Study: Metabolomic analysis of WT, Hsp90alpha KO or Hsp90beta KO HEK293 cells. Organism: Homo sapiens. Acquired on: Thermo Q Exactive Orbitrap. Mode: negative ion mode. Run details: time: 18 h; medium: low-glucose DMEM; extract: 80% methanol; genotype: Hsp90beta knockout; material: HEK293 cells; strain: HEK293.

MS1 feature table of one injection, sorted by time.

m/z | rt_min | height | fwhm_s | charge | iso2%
227.104 | 10.15 | 7.1e4 | 7 | - | -
256.050 | 10.15 | 4.1e4 | 12 | - | -
395.145 | 10.17 | 1.7e5 | 7 | - | -
249.109 | 10.17 | 1.7e5 | 7 | - | -
190.039 | 10.17 | 1.4e5 | 13 | - | -
145.052 | 10.19 | 3.2e5 | 5 | - | -
631.615 | 10.19 | 1.2e5 | 6 | - | -
265.990 | 10.19 | 1.2e5 | 11 | - | -
161.981 | 10.21 | 2.1e5 | 13 | - | -
218.103 | 10.21 | 1.9e5 | 6 | - | -
145.043 | 10.21 | 1.5e5 | 6 | - | -
199.970 | 10.21 | 1.3e5 | 20 | - | -
267.987 | 10.21 | 1.0e5 | 8 | - | -
872.125 | 10.21 | 9.9e4 | 6 | - | -
461.241 | 10.21 | 6.9e4 | 9 | - | -
752.018 | 10.21 | 6.2e4 | 12 | - | -
74.260 | 10.21 | 4.4e4 | 12 | - | -
173.996 | 10.23 | 1.3e5 | 27 | - | -
254.279 | 10.23 | 1.2e5 | 5 | - | -
411.983 | 10.23 | 1.2e5 | 23 | - | -
359.168 | 10.23 | 1.1e5 | 15 | - | -
292.090 | 10.23 | 9.3e4 | 9 | - | -
515.992 | 10.23 | 8.6e4 | 8 | - | -
74.259 | 10.23 | 7.3e4 | 4 | - | -
93.632 | 10.23 | 7.3e4 | 4 | - | -
152.937 | 10.23 | 7.3e4 | 6 | - | -
81.953 | 10.23 | 4.3e4 | 11 | - | -
364.489 | 10.23 | 4.1e4 | 7 | - | -
98.974 | 10.23 | 3.4e4 | 9 | - | -
145.015 | 10.25 | 3.8e5 | 13 | - | -
301.982 | 10.25 | 3.3e5 | 17 | - | -
123.949 | 10.25 | 3.1e5 | 19 | - | -
171.972 | 10.25 | 2.0e5 | 7 | - | -
354.986 | 10.25 | 2.0e5 | 11 | - | -
246.982 | 10.25 | 1.7e5 | 18 | - | -
462.989 | 10.25 | 1.3e5 | 17 | - | -
434.489 | 10.25 | 1.0e5 | 5 | - | -
461.230 | 10.25 | 9.6e4 | 8 | - | -
383.484 | 10.25 | 9.1e4 | 7 | - | -
124.023 | 10.25 | 4.3e4 | 7 | - | -
319.571 | 10.25 | 4.3e4 | 5 | - | -
74.940 | 10.27 | 3.1e5 | 21 | - | -
248.979 | 10.27 | 3.1e5 | 19 | - | -
328.484 | 10.27 | 2.5e5 | 18 | - | -
106.923 | 10.27 | 2.2e5 | 19 | - | -
327.485 | 10.27 | 1.5e5 | 14 | - | -
207.127 | 10.27 | 1.5e5 | 9 | - | -
460.992 | 10.27 | 8.8e4 | 19 | - | -
351.541 | 10.27 | 8.1e4 | 7 | - | -
463.986 | 10.27 | 7.9e4 | 14 | - | -
176.981 | 10.27 | 7.3e4 | 52 | - | -
366.486 | 10.27 | 7.1e4 | 9 | - | -
838.021 | 10.27 | 7.0e4 | 14 | - | -
836.024 | 10.27 | 6.8e4 | 18 | - | -
408.986 | 10.27 | 6.6e4 | 9 | - | -
366.976 | 10.27 | 6.0e4 | 20 | - | -
123.994 | 10.27 | 5.6e4 | 7 | - | -
322.945 | 10.27 | 3.4e4 | 11 | - | -
275.054 | 10.29 | 4.9e5 | 19 | - | -
125.946 | 10.29 | 2.9e5 | 20 | - | -
356.983 | 10.29 | 2.4e5 | 18 | - | -
108.920 | 10.29 | 2.2e5 | 17 | - | -
330.481 | 10.29 | 1.9e5 | 18 | - | -
183.006 | 10.29 | 1.7e5 | 25 | - | -
288.778 | 10.29 | 1.7e5 | 30 | - | -
133.052 | 10.29 | 1.2e5 | 19 | - | -
299.985 | 10.29 | 1.2e5 | 18 | - | -
238.984 | 10.29 | 1.2e5 | 18 | - | -
162.068 | 10.29 | 9.8e4 | 9 | - | -
188.068 | 10.29 | 9.6e4 | 13 | - | -
149.075 | 10.29 | 9.4e4 | 14 | - | -
123.972 | 10.29 | 8.5e4 | 11 | - | -
89.086 | 10.29 | 7.4e4 | 13 | - | -
517.988 | 10.29 | 4.2e4 | 11 | - | -
117.116 | 10.29 | 3.5e4 | 6 | - | -
125.036 | 10.31 | 5.3e5 | 15 | - | -
80.975 | 10.31 | 5.1e5 | 27 | - | -
152.996 | 10.31 | 4.8e5 | 30 | - | -
329.483 | 10.31 | 2.8e5 | 15 | - | -
82.972 | 10.31 | 2.1e5 | 29 | - | -
303.979 | 10.31 | 2.1e5 | 19 | - | -
290.088 | 10.31 | 2.1e5 | 11 | - | -
355.984 | 10.31 | 1.6e5 | 18 | - | -
409.986 | 10.31 | 1.4e5 | 5 | - | -
407.988 | 10.31 | 1.3e5 | 7 | - | -
192.958 | 10.31 | 1.1e5 | 52 | - | -
464.985 | 10.31 | 1.0e5 | 18 | - | -
197.022 | 10.31 | 9.5e4 | 14 | - | -
89.087 | 10.31 | 8.5e4 | 4 | - | -
285.120 | 10.31 | 8.5e4 | 24 | - | -
694.009 | 10.31 | 8.3e4 | 14 | - | -
499.656 | 10.31 | 8.3e4 | 15 | - | -
233.908 | 10.31 | 7.6e4 | 12 | - | -
506.121 | 10.31 | 4.5e4 | 8 | - | -
70.036 | 10.31 | 3.6e4 | 9 | - | -
109.041 | 10.33 | 3.6e5 | 19 | - | -
145.017 | 10.33 | 2.6e5 | 12 | - | -
250.976 | 10.33 | 2.1e5 | 17 | - | -
277.051 | 10.33 | 2.0e5 | 17 | - | -
125.001 | 10.33 | 1.8e5 | 27 | - | -
